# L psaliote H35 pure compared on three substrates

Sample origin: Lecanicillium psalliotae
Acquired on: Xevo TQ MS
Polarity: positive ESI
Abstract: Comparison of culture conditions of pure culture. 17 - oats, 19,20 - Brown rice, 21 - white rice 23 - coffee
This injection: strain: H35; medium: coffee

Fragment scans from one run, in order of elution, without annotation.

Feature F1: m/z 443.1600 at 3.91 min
#m/z  int
382.168  73
385.150  106
398.216  84
398.270  146
400.157  77
401.173  88
402.138  99
402.215  84
424.181  109
425.151  177
426.142  112
426.182  175
427.116  102
427.153  93
427.178  115
428.154  168
428.184  112
429.164  86
443.155  1000

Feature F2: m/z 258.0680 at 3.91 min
#m/z  int
189.069  392
200.074  489
202.090  623
211.078  392
214.088  715
215.070  869
216.068  599
216.100  482
217.091  512
218.082  614
218.095  453
219.090  506
229.059  429
230.087  834
230.122  428
231.073  678
239.076  833
240.106  832
241.094  494
242.088  1000
242.117  505
243.061  497
243.078  571
243.103  938
244.077  426

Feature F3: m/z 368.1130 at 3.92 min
#m/z  int
217.099  518
294.116  391
308.110  444
309.110  646
311.081  460
322.109  399
323.132  440
324.126  605
325.106  450
325.158  873
327.089  411
340.146  411
349.142  795
350.140  934
351.126  788
351.149  560
351.191  576
352.119  1000
352.144  368
352.162  467
353.143  720

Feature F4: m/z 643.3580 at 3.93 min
#m/z  int
147.043  38
147.081  87
157.103  43
159.080  35
161.061  48
171.080  34
173.096  38
213.092  38
223.108  46
237.163  51
255.174  92
265.158  213
266.165  39
283.170  224
284.175  47
293.154  318
294.154  80
311.164  503
312.168  126
329.173  45
624.216  60
625.198  42
626.218  37
626.264  34
627.172  35
628.212  52
628.277  35
643.362  1000

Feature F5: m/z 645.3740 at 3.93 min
#m/z  int
147.042  27
147.080  25
148.082  24
265.157  44
266.162  49
283.169  45
284.171  62
293.150  85
294.156  57
295.164  29
311.163  82
312.168  73
424.234  30
448.130  28
512.172  26
514.196  25
626.206  25
626.338  27
627.199  31
627.240  25
627.281  30
628.287  35
629.185  25
629.229  42
629.263  32
629.295  27
630.227  28
645.375  1000

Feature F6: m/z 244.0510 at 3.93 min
#m/z  int
163.123  617
188.104  481
200.108  540
202.087  1000
203.072  666
203.095  648
203.118  475
204.096  531
206.063  701
215.073  834
215.115  696
216.088  449
216.104  402
218.110  449
226.086  927
227.059  560
227.082  445
227.108  661
228.068  668
228.094  910
229.068  538
229.088  779
229.105  548
230.106  423

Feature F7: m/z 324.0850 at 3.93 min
#m/z  int
131.060  280
159.057  480
215.073  196
216.102  173
265.084  241
266.087  209
278.127  962
279.133  266
280.139  309
281.133  202
282.108  419
282.151  251
283.098  296
284.093  217
284.128  266
285.098  415
295.135  294
296.125  565
305.077  184
305.142  189
306.079  266
306.112  558
306.153  222
307.102  279
307.135  1000
308.095  252
308.138  288
309.125  281

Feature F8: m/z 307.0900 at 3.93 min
#m/z  int
214.088  630
243.111  493
250.087  653
251.101  491
262.118  502
263.107  651
264.087  502
264.112  1000
265.069  837
266.086  937
266.112  849
267.111  884
268.098  502
278.109  463
278.128  499
279.101  980
279.120  498
280.104  452
281.114  513
281.139  542
282.115  786
283.139  498
290.085  941
291.116  630
292.059  644
292.099  876
292.132  727
294.096  503

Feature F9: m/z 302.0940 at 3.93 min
#m/z  int
146.098  75
233.125  93
241.081  100
245.130  88
257.139  76
261.159  190
262.104  87
262.153  81
273.099  119
274.112  80
275.130  82
277.121  97
283.148  123
285.113  119
285.128  194
287.143  82
288.125  111
302.096  1000

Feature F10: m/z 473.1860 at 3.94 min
#m/z  int
229.154  415
363.126  386
428.203  523
429.148  391
430.177  435
430.236  625
431.178  513
432.188  658
454.159  388
454.219  405
455.163  524
455.186  494
456.136  501
456.173  868
457.145  603
457.178  981
457.210  428
458.131  397
458.168  380
458.201  1000

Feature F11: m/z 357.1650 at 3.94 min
#m/z  int
163.122  500
244.098  434
299.103  417
310.140  382
311.179  560
312.121  434
312.137  445
312.162  466
315.100  412
317.088  784
318.120  579
330.113  434
330.164  392
338.103  437
338.135  368
339.163  642
340.117  623
340.156  655
341.133  1000
341.155  586
342.092  388
342.121  462
342.161  510
342.210  652

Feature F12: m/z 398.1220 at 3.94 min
#m/z  int
246.149  656
338.136  587
352.154  685
353.147  713
355.143  785
356.127  508
356.152  418
357.119  389
358.226  530
359.222  637
366.145  522
370.119  432
379.162  640
380.147  1000
380.176  491
381.152  864
382.130  537
382.162  642
382.188  461
383.135  586
384.112  396
